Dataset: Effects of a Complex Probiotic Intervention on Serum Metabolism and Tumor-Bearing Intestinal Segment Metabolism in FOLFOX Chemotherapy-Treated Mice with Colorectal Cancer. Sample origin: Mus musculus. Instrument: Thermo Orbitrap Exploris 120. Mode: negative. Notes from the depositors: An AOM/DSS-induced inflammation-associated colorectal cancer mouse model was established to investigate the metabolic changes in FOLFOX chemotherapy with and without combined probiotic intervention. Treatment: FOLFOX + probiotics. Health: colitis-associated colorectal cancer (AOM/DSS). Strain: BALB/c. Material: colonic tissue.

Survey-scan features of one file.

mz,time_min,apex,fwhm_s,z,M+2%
565.046,4.15,1.6e5,3,-,-
544.187,4.15,1.5e5,3,-,-
220.983,4.15,1.5e5,8,-,-
340.988,4.15,1.4e5,9,-,-
216.957,4.15,1.4e5,6,-,-
326.988,4.15,1.4e5,9,-,-
642.156,4.15,1.4e5,3,-,-
686.211,4.15,1.3e5,3,-,-
242.006,4.15,1.3e5,5,-,-
228.051,4.16,7.0e5,3,-,-
311.049,4.16,5.3e5,3,-,-
323.027,4.16,4.6e5,6,-,-
547.119,4.16,2.5e5,3,-,-
390.980,4.16,1.6e5,18,-,-
305.044,4.16,1.6e5,23,-,-
232.129,4.16,1.4e5,4,-,-
236.023,4.17,4.8e5,3,1,-
218.030,4.17,3.8e5,2,-,-
236.004,4.17,1.2e5,19,-,-
175.024,4.18,7.9e5,3,-,-
445.052,4.18,6.5e5,4,-,-
359.063,4.18,4.1e5,3,-,-
235.008,4.18,2.3e5,23,-,-
382.051,4.18,2.2e5,7,-,-
361.066,4.18,2.1e5,5,-,-
226.011,4.18,1.7e5,8,-,-
375.037,4.18,1.6e5,3,-,-
243.038,4.18,1.6e5,6,-,-
259.140,4.18,1.4e5,4,-,-
157.014,4.18,1.3e5,3,-,-
228.027,4.19,1.3e5,17,-,-
354.060,4.21,1.1e6,3,-,-
244.022,4.21,4.1e5,6,-,-
376.042,4.21,2.2e5,3,-,-
250.038,4.21,2.1e5,4,-,-
145.014,4.21,1.9e5,7,-,-
426.160,4.21,1.5e5,4,-,-
347.039,4.22,5.5e5,6,1,-
146.045,4.22,4.9e5,14,-,-
190.035,4.22,3.1e5,5,-,-
101.980,4.22,2.4e5,21,-,-
274.032,4.22,2.4e5,12,-,-
281.978,4.22,1.7e5,24,-,-
243.027,4.22,1.6e5,5,-,-
254.014,4.23,7.2e5,19,1,-
146.965,4.23,7.2e5,19,-,-
235.953,4.23,5.3e5,13,-,-
204.014,4.23,4.6e5,3,-,-
199.001,4.23,3.6e5,10,-,-
154.062,4.23,3.5e5,23,-,-
629.133,4.23,3.3e5,3,-,-
143.991,4.23,2.6e5,21,-,-
283.028,4.23,1.9e5,22,-,-
625.159,4.23,1.5e5,5,-,-
273.156,4.23,1.2e5,4,-,-
201.025,4.24,9.9e5,25,1,-
194.905,4.24,9.8e5,23,-,-
262.953,4.24,4.7e5,20,-,-
173.965,4.24,4.5e5,21,-,-
132.995,4.24,3.6e5,23,-,-
172.957,4.24,2.2e5,21,-,-
302.146,4.24,1.9e5,4,-,-
110.970,4.24,1.8e5,21,-,-
243.061,4.24,1.6e5,5,-,-
340.929,4.24,1.6e5,13,-,-
384.032,4.24,1.6e5,4,-,-
330.995,4.25,5.2e5,22,-,-
209.975,4.25,4.0e5,23,-,-
205.035,4.25,3.7e5,8,-,-
200.965,4.25,3.1e5,20,-,-
299.005,4.25,1.5e5,22,-,-
329.999,4.25,1.3e5,21,-,-
287.952,4.27,8.3e5,23,-,-
117.019,4.27,8.2e5,6,-,-
297.069,4.27,7.2e5,4,-,-
482.101,4.27,5.5e5,4,-,-
289.948,4.27,3.7e5,23,-,-
161.009,4.27,2.7e5,4,-,-
313.043,4.27,2.3e5,4,-,-
651.095,4.27,2.1e5,3,-,-
535.117,4.27,2.1e5,3,-,-
198.954,4.27,1.7e5,23,-,-
195.905,4.27,1.7e5,21,-,-
282.974,4.28,6.4e5,23,-,-
247.056,4.28,6.3e5,3,-,-
281.014,4.28,4.8e5,22,1,-
196.975,4.28,4.7e5,4,-,-
341.024,4.28,4.5e5,12,-,-
229.046,4.28,3.7e5,4,-,-
366.926,4.29,4.0e5,23,1,11
448.003,4.29,3.6e5,5,-,-
338.065,4.29,2.4e5,4,-,-
431.069,4.29,1.6e5,4,-,-
242.990,4.29,1.5e5,7,-,-
545.981,4.29,1.3e5,4,-,-
274.140,4.30,4.0e5,4,-,-
348.915,4.30,2.4e5,20,-,-
318.093,4.30,1.5e5,7,-,-
324.972,4.30,1.3e5,3,-,-
232.952,4.31,1.2e6,4,-,-
244.970,4.31,8.5e5,4,-,-
322.043,4.31,7.9e5,5,1,-
310.956,4.31,6.3e5,3,-,-
310.929,4.31,6.2e5,4,-,-
214.941,4.31,5.2e5,4,-,-
254.899,4.31,4.4e5,4,-,-
415.003,4.31,3.6e5,6,-,-
240.073,4.31,2.4e5,4,-,-
176.956,4.31,2.3e5,4,-,-
290.944,4.31,2.2e5,23,-,-
274.933,4.31,1.7e5,6,-,-
258.959,4.31,1.6e5,4,-,-
252.942,4.31,1.5e5,4,-,-
581.085,4.31,1.4e5,3,-,-
202.119,4.33,2.1e5,6,-,-
289.032,4.34,1.4e6,5,1,-
189.003,4.35,5.3e5,4,-,-
289.114,4.36,8.2e5,4,1,-
217.002,4.36,8.1e5,25,1,-
362.049,4.36,4.7e5,6,1,-
343.999,4.36,2.0e5,12,-,-
311.096,4.36,1.9e5,4,-,-
370.998,4.36,1.8e5,12,-,-
154.947,4.36,1.6e5,22,-,-
337.054,4.36,1.3e5,4,-,-
610.111,4.37,4.5e5,3,-,-
368.058,4.37,1.2e5,6,-,-
640.138,4.38,9.5e5,3,1,-
293.996,4.38,3.9e5,6,-,-
337.039,4.38,1.5e5,6,-,-
441.032,4.38,1.4e5,4,-,-
446.140,4.40,7.9e5,2,-,-
372.969,4.40,5.6e5,6,1,-
447.061,4.40,5.0e5,4,1,-
191.007,4.40,3.3e5,47,-,-
191.028,4.40,2.8e5,6,-,-
463.035,4.40,1.7e5,3,-,-
480.998,4.40,1.5e5,4,-,-
282.957,4.40,1.4e5,20,-,-
545.039,4.41,2.4e5,4,-,-
298.931,4.41,2.2e5,8,-,-
371.973,4.41,1.5e5,6,-,-
260.975,4.41,1.4e5,7,-,-
378.980,4.42,9.9e5,4,1,-
349.016,4.42,5.7e5,4,-,-
394.954,4.42,4.0e5,4,-,-
685.108,4.42,2.9e5,4,-,-
639.009,4.42,2.8e5,4,-,-
258.037,4.42,2.7e5,6,-,-
292.945,4.42,2.6e5,2,-,-
498.939,4.42,2.5e5,4,-,-
541.033,4.42,2.0e5,4,-,-
514.913,4.42,1.6e5,4,-,-
336.999,4.42,1.3e5,13,-,-
519.050,4.43,1.5e6,4,1,-
415.003,4.43,1.2e6,4,1,-
476.957,4.43,1.0e6,4,1,-
310.956,4.43,6.5e5,4,-,-
184.985,4.43,6.4e5,8,-,-
492.931,4.43,3.4e5,4,-,-
358.947,4.43,2.7e5,4,-,-
416.964,4.43,2.6e5,8,-,-
590.907,4.43,2.6e5,4,-,-
314.975,4.43,2.5e5,3,-,-
451.048,4.43,2.5e5,4,-,-
87.008,4.43,2.3e5,56,-,-
596.915,4.43,2.3e5,4,-,-
694.890,4.43,1.8e5,3,-,-
324.972,4.43,1.8e5,4,-,-
612.889,4.43,1.8e5,3,-,-
736.985,4.43,1.6e5,3,-,-
617.027,4.43,1.4e5,3,-,-
429.019,4.43,1.3e5,5,-,-
523.056,4.44,8.0e5,8,1,11
574.934,4.44,7.2e5,4,-,-
454.975,4.44,7.0e5,5,1,-
254.899,4.44,6.8e5,6,-,-
347.001,4.44,6.4e5,6,1,-
366.982,4.44,5.0e5,3,-,-
312.941,4.44,2.1e5,6,-,-
662.155,4.44,2.1e5,4,-,-
312.918,4.44,2.1e5,4,-,-
672.909,4.44,1.8e5,3,-,-
445.014,4.44,1.5e5,6,-,-
387.009,4.44,1.4e5,8,-,-
496.931,4.44,1.3e5,4,-,-
266.957,4.44,1.3e5,5,-,-
710.864,4.44,1.3e5,3,-,-
252.942,4.45,1.1e6,5,-,-
252.951,4.45,7.6e5,6,-,-
273.001,4.45,5.2e5,4,-,-
512.821,4.45,3.8e5,21,-,-
532.841,4.45,3.2e5,4,-,-
510.860,4.45,2.9e5,22,-,-
526.831,4.45,2.0e5,21,-,-
630.816,4.45,2.0e5,4,-,-
370.979,4.45,1.7e5,4,-,-
98.955,4.45,1.6e5,22,-,-
266.967,4.45,1.6e5,9,-,-
288.986,4.45,1.5e5,8,-,-
646.789,4.45,1.5e5,4,-,-
194.927,4.45,1.4e5,8,-,-
314.027,4.45,1.3e5,3,-,-
523.997,4.45,1.3e5,8,-,-
610.798,4.45,1.3e5,5,-,-
412.881,4.47,1.3e6,23,-,-
194.937,4.47,1.0e6,21,-,-
749.853,4.48,2.3e5,10,-,-
689.832,4.48,1.6e5,10,-,-
477.906,4.48,1.6e5,9,-,-
493.879,4.48,1.6e5,9,-,-
326.988,4.48,1.4e5,12,-,-
595.993,4.48,1.3e5,6,-,-
158.925,4.49,6.3e5,20,-,-
553.901,4.49,3.8e5,9,-,-
575.883,4.49,2.0e5,10,-,-
178.884,4.49,1.8e5,10,-,-
400.040,4.49,1.5e5,5,-,-
98.973,4.49,1.3e5,25,-,-
694.919,4.50,6.9e5,6,-,-
296.981,4.50,4.6e5,18,-,-
209.029,4.50,4.5e5,51,-,-
813.956,4.50,4.5e5,5,-,-
596.942,4.50,4.0e5,6,-,-
219.977,4.50,3.1e5,7,-,-
498.966,4.50,3.1e5,6,-,-
373.921,4.50,3.1e5,8,-,-
471.897,4.50,3.0e5,9,-,-
275.943,4.50,3.0e5,8,-,-
256.969,4.50,2.8e5,3,-,-
234.940,4.50,2.7e5,4,-,-
212.980,4.50,2.4e5,3,-,-
303.012,4.50,2.1e5,5,-,-
569.873,4.50,2.0e5,10,-,-
136.964,4.50,1.9e5,3,-,-
275.016,4.50,1.9e5,5,-,-
314.992,4.50,1.8e5,16,-,-
591.856,4.50,1.6e5,9,-,-
377.920,4.50,1.4e5,7,-,-
514.939,4.50,1.4e5,5,-,-
639.984,4.50,1.4e5,4,-,-
379.007,4.50,1.3e5,5,-,-
808.867,4.50,1.3e5,6,-,-
672.936,4.51,1.0e6,6,1,5
259.970,4.51,9.3e5,8,-,-
357.946,4.51,9.1e5,8,-,-
574.959,4.51,6.9e5,6,-,-
335.965,4.51,6.8e5,7,-,-
433.941,4.51,6.7e5,8,-,-
455.924,4.51,6.4e5,9,-,-
715.979,4.51,5.6e5,5,1,-
281.030,4.51,4.4e5,5,-,-
258.985,4.51,4.2e5,3,-,-
618.002,4.51,3.1e5,5,-,-
400.988,4.51,3.0e5,6,-,-
476.983,4.51,2.6e5,5,-,-
710.892,4.51,2.5e5,6,-,-
911.932,4.51,2.5e5,5,-,-
222.014,4.51,2.4e5,8,-,-
737.961,4.51,2.2e5,5,-,-
835.938,4.51,2.1e5,5,-,-
308.977,4.51,1.8e5,3,-,-
612.915,4.51,1.6e5,5,-,-
954.974,4.51,1.4e5,3,-,-
933.912,4.51,1.4e5,5,-,-
857.002,4.51,1.3e5,3,-,-
770.913,4.52,4.5e5,6,-,-
792.895,4.52,3.7e5,6,-,-
890.870,4.52,1.8e5,6,-,-
379.928,4.52,1.6e5,10,-,-
531.917,4.54,6.6e5,9,-,-
390.899,4.54,4.7e5,13,-,-
651.876,4.54,4.4e5,10,-,-
629.894,4.54,2.8e5,9,-,-
667.849,4.54,2.1e5,10,-,-
673.858,4.54,2.0e5,10,-,-
555.863,4.54,1.7e5,9,-,-
196.950,4.54,1.7e5,20,-,-
554.121,4.55,3.9e5,4,1,-
165.040,4.55,2.9e5,50,-,-
400.027,4.56,5.9e5,3,-,-
667.062,4.56,2.3e5,3,1,49
462.065,4.56,1.9e5,3,-,-
752.161,4.56,1.6e5,3,-,-
96.966,4.56,1.3e5,10,-,-
807.096,4.57,3.1e5,3,1,-
633.125,4.57,2.7e5,3,-,-
731.101,4.57,2.4e5,3,-,-
829.078,4.57,1.7e5,3,-,-
306.065,4.57,1.5e5,3,-,-
850.138,4.57,1.3e5,3,-,-
948.114,4.57,1.3e5,3,-,-
905.072,4.57,1.2e5,4,-,-
714.983,4.60,2.5e5,6,-,-
617.006,4.60,2.3e5,7,-,-
638.989,4.60,1.4e5,8,-,-
736.965,4.60,1.4e5,7,-,-
519.030,4.61,4.3e5,6,-,-
421.053,4.61,2.7e5,7,-,-
323.077,4.61,2.2e5,7,-,-
541.012,4.61,1.3e5,7,-,-
168.042,4.62,1.2e6,8,1,-
757.030,4.62,2.7e5,6,1,-
812.959,4.62,2.0e5,7,-,-
709.896,4.62,1.4e5,9,-,-
96.972,4.62,1.3e5,19,-,-
378.011,4.64,9.7e5,9,1,-
573.964,4.64,9.3e5,9,-,-
659.053,4.64,3.5e5,5,-,-
693.923,4.64,3.4e5,9,-,-
463.100,4.64,2.6e5,5,-,-
855.006,4.64,2.1e5,6,-,-
583.059,4.64,1.4e5,6,-,-
779.012,4.64,1.3e5,6,-,-
561.076,4.65,3.6e5,6,-,-
671.941,4.65,2.9e5,8,-,-
681.035,4.65,1.3e5,7,-,-
595.947,4.66,4.8e5,10,-,-
399.993,4.66,4.1e5,9,-,-
513.944,4.66,2.0e5,9,-,-
362.037,4.66,1.7e5,9,-,-
497.970,4.67,4.7e5,10,-,-
791.899,4.67,1.9e5,8,-,-
338.987,4.68,1.3e6,9,1,3
611.920,4.68,1.9e5,9,-,-
415.967,4.68,1.6e5,9,-,-
191.028,4.69,3.3e5,41,-,-
368.998,4.69,1.3e5,7,-,-
428.855,4.70,4.6e5,24,-,-
314.893,4.70,1.4e5,44,-,-
191.030,4.71,3.0e5,42,-,-
334.878,4.72,9.9e5,11,1,-
414.844,4.72,2.0e5,22,-,-
236.902,4.74,1.1e6,15,-,-
330.879,4.74,5.4e5,35,-,-
434.864,4.74,3.9e5,31,-,-
450.838,4.74,3.3e5,30,-,-
197.894,4.74,2.4e5,25,-,-
454.837,4.74,2.3e5,30,-,-
534.803,4.74,1.9e5,14,-,-
630.816,4.74,1.6e5,9,-,-
394.845,4.74,1.5e5,10,-,-
191.004,4.74,1.3e5,35,-,-
216.928,4.75,1.4e6,47,-,-
198.917,4.75,5.6e5,46,-,-
232.901,4.75,4.1e5,48,-,-
548.814,4.75,2.6e5,18,-,-
164.071,4.75,1.7e5,120,-,-
570.796,4.75,1.3e5,28,-,-
1025.337,4.76,3.8e5,3,-,-
625.184,4.76,3.3e5,2,-,-
291.082,4.76,2.8e5,11,-,-
174.937,4.76,1.6e5,11,-,-
467.034,4.79,6.5e5,9,1,-
156.936,4.79,2.1e5,31,-,-
684.969,4.79,1.6e5,7,-,-
186.964,4.80,1.1e6,42,-,-
271.080,4.80,4.2e5,12,-,-
489.017,4.80,3.1e5,12,-,-
565.010,4.80,2.9e5,8,-,-
255.106,4.80,2.9e5,18,-,-
586.993,4.80,2.7e5,9,-,-
131.082,4.80,1.4e5,13,-,-
504.991,4.80,1.4e5,10,-,-
413.021,4.80,1.3e5,18,-,-
407.013,4.80,1.3e5,12,-,-
228.920,4.81,1.2e6,28,-,-
343.993,4.81,1.2e6,11,1,-
293.062,4.81,4.4e5,13,-,-
391.039,4.81,3.9e5,13,-,-
369.058,4.81,2.0e5,9,-,-
171.910,4.81,1.5e5,13,-,-
309.036,4.82,1.5e5,16,-,-
510.999,4.82,1.4e5,18,-,-
193.023,4.85,6.1e5,50,-,-
145.098,4.86,8.6e5,11,1,-
159.965,4.86,4.0e5,48,-,-
265.056,4.86,2.7e5,10,-,-
282.974,4.87,6.2e5,32,-,-
323.145,4.88,3.1e5,6,-,-
421.121,4.88,2.4e5,5,-,-
281.014,4.88,2.1e5,29,-,-
281.978,4.88,1.7e5,33,-,-
118.998,4.91,4.7e5,31,-,-
270.938,4.94,1.0e6,31,-,-
191.033,4.94,1.5e5,41,-,-
269.942,4.95,2.7e5,30,-,-
209.975,4.95,2.4e5,33,-,-
352.860,4.96,3.5e5,34,-,-
90.027,4.98,1.7e5,69,-,-
116.982,5.00,2.4e5,31,-,-
472.820,5.03,1.6e5,31,-,-
356.860,5.05,2.7e5,31,-,-
396.854,5.05,1.6e5,21,-,-
280.908,5.05,1.4e5,34,-,-
293.996,5.06,4.6e5,27,-,-
385.005,5.06,2.3e5,19,1,-
415.016,5.06,1.4e5,21,-,-
246.949,5.07,4.3e5,30,-,-
456.846,5.07,1.5e5,31,-,-
